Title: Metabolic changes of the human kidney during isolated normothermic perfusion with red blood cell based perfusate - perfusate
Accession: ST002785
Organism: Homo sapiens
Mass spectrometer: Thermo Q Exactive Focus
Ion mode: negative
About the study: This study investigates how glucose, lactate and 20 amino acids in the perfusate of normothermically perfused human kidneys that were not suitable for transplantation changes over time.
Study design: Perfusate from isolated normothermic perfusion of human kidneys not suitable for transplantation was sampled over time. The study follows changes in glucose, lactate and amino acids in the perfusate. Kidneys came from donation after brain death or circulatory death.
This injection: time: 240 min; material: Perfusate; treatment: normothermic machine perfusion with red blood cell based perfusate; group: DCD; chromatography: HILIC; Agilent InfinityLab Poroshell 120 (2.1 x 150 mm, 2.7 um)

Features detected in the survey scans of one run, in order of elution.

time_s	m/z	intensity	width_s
677	118.999	5.2e4	7
677	160.954	2.8e4	22
678	168.975	2.9e4	15
678	228.876	3.8e4	21
679	119.070	4.6e4	8
679	125.900	3.6e4	9
679	186.986	9.8e4	17
679	136.991	5.0e4	71
680	176.983	5.8e4	26
680	288.203	3.2e4	4
680	165.983	2.9e4	18
680	187.025	4.3e4	18
680	119.000	5.1e4	6
680	114.934	3.7e4	35
680	96.986	3.3e4	3
680	241.002	3.2e4	11
681	418.031	8.4e4	9
681	180.066	3.3e4	19
681	122.907	5.5e4	16
681	185.989	5.0e4	17
682	122.032	3.4e4	3
682	229.002	3.3e4	30
682	387.997	2.1e5	10
682	348.103	1.4e5	73
682	126.056	6.2e4	13
682	136.891	5.4e4	23
682	226.072	4.7e4	13
682	310.054	4.7e4	10
682	420.027	3.4e4	9
682	244.961	3.0e4	19
682	212.971	3.0e4	9
682	461.980	1.2e5	9
682	175.036	9.3e4	12
682	140.917	7.9e4	15
682	359.107	5.1e4	32
682	173.957	2.7e4	20
683	171.006	6.1e4	13
683	144.066	3.3e4	14
683	198.077	2.9e4	12
683	615.174	5.2e4	20
683	225.008	4.4e4	10
683	125.900	3.7e4	2
683	167.011	3.2e4	13
683	424.077	3.0e4	12
683	503.161	1.9e5	11
683	245.015	4.8e4	26
683	237.894	3.9e4	11
684	370.061	5.5e4	19
684	143.915	5.3e4	17
684	202.945	4.7e4	15
684	167.057	1.3e5	73
684	270.003	8.1e4	25
684	144.975	3.6e4	20
684	556.156	3.5e4	19
684	249.098	2.7e4	32
685	155.065	4.9e4	14
685	184.994	4.4e4	28
685	205.072	8.6e4	30
685	110.985	8.5e4	16
685	76.970	4.9e4	33
685	125.900	3.4e4	7
685	154.947	3.3e4	19
685	237.949	3.7e4	10
685	235.896	3.5e4	13
685	166.015	3.1e4	21
686	172.958	2.1e5	20
686	142.979	7.9e4	17
686	142.996	7.3e4	26
686	247.990	8.2e4	12
686	231.014	2.8e4	11
686	95.980	9.0e4	30
686	166.980	5.3e4	2
686	151.026	4.6e4	15
687	235.953	6.6e4	9
687	368.081	1.3e5	22
687	232.979	5.3e4	21
687	331.114	4.7e4	10
687	461.078	3.4e4	17
687	181.009	3.2e4	21
688	555.154	9.0e4	21
688	210.992	5.9e4	16
688	303.083	4.5e4	9
688	364.055	4.3e4	26
688	271.998	3.5e4	25
688	96.976	9.5e4	33
688	119.069	4.8e4	3
688	203.056	4.0e4	15
689	228.004	4.1e4	26
689	419.062	3.3e4	8
689	271.093	2.3e5	9
689	463.012	4.5e4	8
689	227.104	3.2e4	8
689	311.086	1.1e5	8
689	202.036	9.1e4	16
689	576.190	7.1e4	9
689	465.010	3.9e4	8
689	266.998	2.9e4	15
690	98.972	1.8e5	20
690	156.005	1.2e5	198
690	122.033	3.8e4	10
690	176.949	3.0e4	17
690	157.006	6.9e4	32
690	189.088	6.4e4	9
690	159.078	5.2e4	5
691	272.096	2.9e4	9
691	119.070	3.8e4	2
691	125.900	3.6e4	8
691	100.985	8.0e4	21
691	308.061	4.2e4	17
691	281.014	3.4e4	11
692	159.030	4.7e4	28
692	436.059	3.6e4	19
692	290.088	2.1e5	9
692	158.993	1.4e5	12
692	167.983	7.9e4	25
692	190.036	6.4e4	15
692	157.014	3.8e4	5
692	349.074	3.0e4	18
692	232.046	5.2e4	6
692	389.029	4.8e4	8
692	218.030	3.4e4	8
692	210.910	3.4e4	9
692	233.030	2.9e4	9
693	204.015	5.3e4	4
693	252.924	4.5e4	5
693	159.965	4.0e4	5
693	195.906	1.5e5	11
693	371.086	1.1e5	6
693	162.041	1.0e5	9
693	196.902	5.2e4	11
693	386.050	4.9e4	6
693	370.053	2.9e4	5
694	175.024	1.9e5	6
694	178.972	1.3e5	9
694	168.050	1.0e5	64
694	191.056	9.4e4	16
694	192.911	4.8e4	12
694	189.004	4.8e4	15
694	455.081	4.7e4	6
694	284.919	3.8e4	8
694	216.928	3.0e4	4
694	389.060	2.0e5	4
694	246.950	5.0e4	7
694	306.083	4.7e4	7
694	272.883	4.7e4	8
694	203.019	3.6e4	6
694	147.946	3.2e4	70
694	236.929	2.8e4	4
694	194.946	2.0e5	6
694	254.913	8.1e4	4
694	178.951	8.0e4	3
694	274.872	6.3e4	4
694	176.936	6.2e4	7
694	238.918	5.5e4	3
694	181.900	5.5e4	5
694	140.986	5.4e4	24
694	258.877	4.3e4	4
694	294.993	4.0e4	2
694	232.998	3.7e4	8
694	162.957	3.0e4	3
694	112.937	2.7e4	7
694	161.009	2.7e4	6
695	288.949	4.5e4	3
695	125.900	3.7e4	4
695	272.826	4.3e4	11
695	252.934	2.4e5	3
695	314.889	1.0e5	2
695	389.050	8.1e4	2
695	197.895	5.9e4	4
695	119.001	4.3e4	6
695	330.911	3.3e4	2
695	298.895	3.2e4	2
696	234.933	1.4e5	3
696	314.899	1.2e5	4
696	386.039	8.9e4	2
696	154.966	4.6e4	22
696	207.014	3.4e4	3
696	159.078	3.3e4	2
696	256.871	3.2e4	2
696	370.910	4.0e4	2
696	280.926	2.8e4	2
697	202.948	8.1e4	3
697	125.900	5.0e4	1
697	154.015	4.5e4	18
697	115.004	7.6e4	9
697	292.926	4.6e4	3
697	111.947	3.1e4	21
697	174.891	1.8e5	2
697	202.988	4.8e4	2
697	79.957	3.3e4	3
698	123.902	1.0e5	28
698	119.070	4.6e4	4
698	176.183	5.8e4	2
698	175.012	8.2e4	3
699	446.873	5.4e4	2
699	125.900	4.2e4	2
699	111.000	7.9e4	6
699	260.078	1.1e5	3
699	119.069	5.0e4	3
700	290.088	1.0e5	3
